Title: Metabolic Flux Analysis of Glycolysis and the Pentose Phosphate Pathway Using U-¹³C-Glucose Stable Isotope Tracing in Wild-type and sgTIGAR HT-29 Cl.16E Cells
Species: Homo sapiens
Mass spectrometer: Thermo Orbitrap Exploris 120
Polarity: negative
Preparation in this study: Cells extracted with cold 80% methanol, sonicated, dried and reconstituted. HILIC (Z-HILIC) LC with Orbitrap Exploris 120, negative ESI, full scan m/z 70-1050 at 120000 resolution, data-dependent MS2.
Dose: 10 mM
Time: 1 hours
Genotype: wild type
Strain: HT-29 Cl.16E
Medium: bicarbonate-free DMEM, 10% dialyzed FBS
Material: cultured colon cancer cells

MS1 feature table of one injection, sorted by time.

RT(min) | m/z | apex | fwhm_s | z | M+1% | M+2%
4.63 | 633.0354 | 7.0e5 | 4 | 1 | 20 | -
4.63 | 574.9935 | 5.5e5 | 3 | 1 | 14 | -
4.63 | 410.9873 | 3.6e5 | 4 | - | - | -
4.63 | 492.9905 | 3.2e5 | 3 | 1 | 26 | -
4.63 | 715.0385 | 2.3e5 | 4 | 1 | 24 | -
4.63 | 427.0186 | 2.1e5 | 4 | - | - | -
4.64 | 551.0324 | 9.4e5 | 4 | 1 | 19 | -
4.64 | 738.9998 | 5.3e5 | 3 | - | - | -
4.64 | 143.9915 | 5.0e5 | 4 | - | - | -
4.64 | 116.9725 | 3.6e5 | 5 | - | - | -
4.64 | 345.0155 | 2.5e5 | 4 | - | - | -
4.64 | 470.0326 | 2.0e5 | 4 | - | - | -
4.65 | 116.9286 | 5.7e5 | 6 | - | - | -
4.65 | 85.0043 | 3.4e5 | 7 | - | - | -
4.65 | 250.0181 | 1.8e5 | 4 | - | - | -
4.65 | 74.0248 | 1.3e6 | 2 | - | - | -
4.65 | 154.9474 | 5.7e5 | 3 | - | - | -
4.65 | 170.0572 | 4.5e5 | 1 | - | - | -
4.65 | 172.9579 | 3.9e5 | 5 | - | - | -
4.66 | 203.0286 | 8.9e5 | 3 | - | - | -
4.66 | 95.0250 | 6.1e5 | 1 | - | - | -
4.66 | 322.1134 | 4.9e5 | 2 | 1 | 17 | -
4.66 | 176.0441 | 2.9e5 | 3 | - | - | -
4.66 | 645.0142 | 2.1e5 | 2 | - | - | -
4.66 | 378.1518 | 2.0e5 | 3 | - | - | -
4.66 | 832.0966 | 1.8e5 | 2 | 1 | 27 | -
4.67 | 135.0299 | 9.6e5 | 4 | - | - | -
4.67 | 137.0357 | 6.5e5 | 4 | - | - | -
4.67 | 132.0495 | 5.5e5 | 1 | - | - | -
4.67 | 75.0088 | 4.8e5 | 4 | - | - | -
4.67 | 223.0283 | 4.6e5 | 8 | - | - | -
4.67 | 93.0458 | 4.6e5 | 4 | - | - | -
4.67 | 563.0113 | 4.3e5 | 3 | - | - | -
4.67 | 134.0472 | 3.6e5 | 12 | - | - | -
4.67 | 286.1020 | 3.1e5 | 2 | - | - | -
4.67 | 136.0517 | 2.9e5 | 4 | - | - | -
4.67 | 203.0231 | 2.2e5 | 6 | - | - | -
4.67 | 399.0374 | 2.0e5 | 2 | - | - | -
4.67 | 331.1137 | 1.8e5 | 2 | - | - | -
4.67 | 89.0244 | 1.1e6 | 5 | 1 | 5 | -
4.67 | 481.0081 | 3.7e5 | 3 | - | - | -
4.67 | 295.1024 | 2.5e5 | 2 | - | - | -
4.67 | 164.0387 | 2.0e5 | 3 | - | - | -
4.67 | 170.0572 | 5.5e5 | 3 | - | - | -
4.67 | 198.0132 | 5.4e5 | 2 | - | - | -
4.67 | 234.9990 | 2.8e5 | 3 | - | - | -
4.67 | 428.2150 | 2.7e5 | 2 | - | - | -
4.67 | 110.0724 | 2.7e5 | 3 | - | - | -
4.67 | 76.0312 | 2.3e5 | 2 | - | - | -
4.67 | 377.0554 | 1.9e5 | 2 | - | - | -
4.67 | 295.0524 | 1.8e5 | 3 | - | - | -
4.68 | 398.1197 | 1.9e6 | 3 | 1 | 14 | -
4.68 | 95.0251 | 1.7e6 | 2 | - | - | -
4.68 | 213.0493 | 1.4e6 | 2 | 1 | 7 | -
4.68 | 70.0299 | 7.1e5 | 2 | - | - | -
4.68 | 480.1228 | 6.5e5 | 3 | 1 | 22 | -
4.68 | 153.0282 | 4.8e5 | 2 | - | - | -
4.68 | 130.0874 | 4.6e5 | 22 | - | - | -
4.68 | 319.0912 | 4.4e5 | 3 | - | - | -
4.68 | 562.1260 | 4.4e5 | 3 | 1 | 23 | -
4.68 | 71.0251 | 3.3e5 | 2 | - | - | -
4.68 | 644.1290 | 3.2e5 | 3 | 1 | 19 | -
4.68 | 819.2287 | 2.9e5 | 2 | 1 | 22 | -
4.68 | 155.0593 | 2.6e5 | 3 | - | - | -
4.68 | 402.1646 | 2.3e5 | 2 | - | - | -
4.68 | 809.2582 | 2.3e5 | 2 | - | - | -
4.68 | 267.0711 | 2.2e5 | 2 | - | - | -
4.68 | 132.0433 | 2.1e5 | 2 | - | - | -
4.68 | 473.1626 | 2.1e5 | 4 | - | - | -
4.68 | 634.1583 | 2.0e5 | 2 | - | - | -
4.68 | 243.0598 | 1.9e5 | 1 | - | - | -
4.68 | 197.0220 | 1.8e5 | 3 | - | - | -
4.68 | 388.1490 | 1.5e6 | 2 | 1 | 14 | -
4.68 | 171.0064 | 7.0e5 | 3 | - | - | -
4.68 | 573.2195 | 7.0e5 | 2 | 1 | 22 | -
4.68 | 737.2258 | 5.0e5 | 3 | - | - | -
4.68 | 399.0050 | 3.4e5 | 3 | - | - | -
4.68 | 784.1500 | 3.2e5 | 4 | 1 | 38 | -
4.68 | 257.0431 | 2.6e5 | 2 | - | - | -
4.68 | 134.0563 | 2.6e5 | 2 | - | - | -
4.68 | 111.0200 | 2.4e5 | 3 | - | - | -
4.68 | 253.0094 | 2.2e5 | 3 | - | - | -
4.68 | 324.0830 | 2.0e5 | 3 | - | - | -
4.68 | 830.3221 | 1.9e5 | 2 | - | - | -
4.69 | 152.9958 | 6.4e5 | 3 | - | - | -
4.69 | 655.2227 | 5.6e5 | 2 | 1 | 24 | -
4.69 | 78.9590 | 5.2e5 | 4 | - | - | -
4.69 | 243.0769 | 2.1e5 | 3 | - | - | -
4.69 | 72.0091 | 1.6e6 | 2 | - | - | -
4.69 | 186.0383 | 1.6e6 | 1 | - | - | -
4.69 | 245.0755 | 1.1e6 | 2 | 1 | 12 | -
4.69 | 228.0642 | 5.8e5 | 3 | - | - | -
4.69 | 168.0431 | 3.7e5 | 3 | - | - | -
4.69 | 209.1547 | 3.4e5 | 6 | 1 | 15 | -
4.69 | 240.0601 | 2.9e5 | 3 | - | - | -
4.69 | 359.1589 | 2.4e5 | 2 | - | - | -
4.70 | 424.5791 | 1.8e6 | 5 | 2 | 31 | -
4.70 | 261.0808 | 1.5e6 | 2 | - | - | -
4.70 | 202.0788 | 1.2e6 | 5 | - | - | -
4.70 | 184.0591 | 8.1e5 | 3 | - | - | -
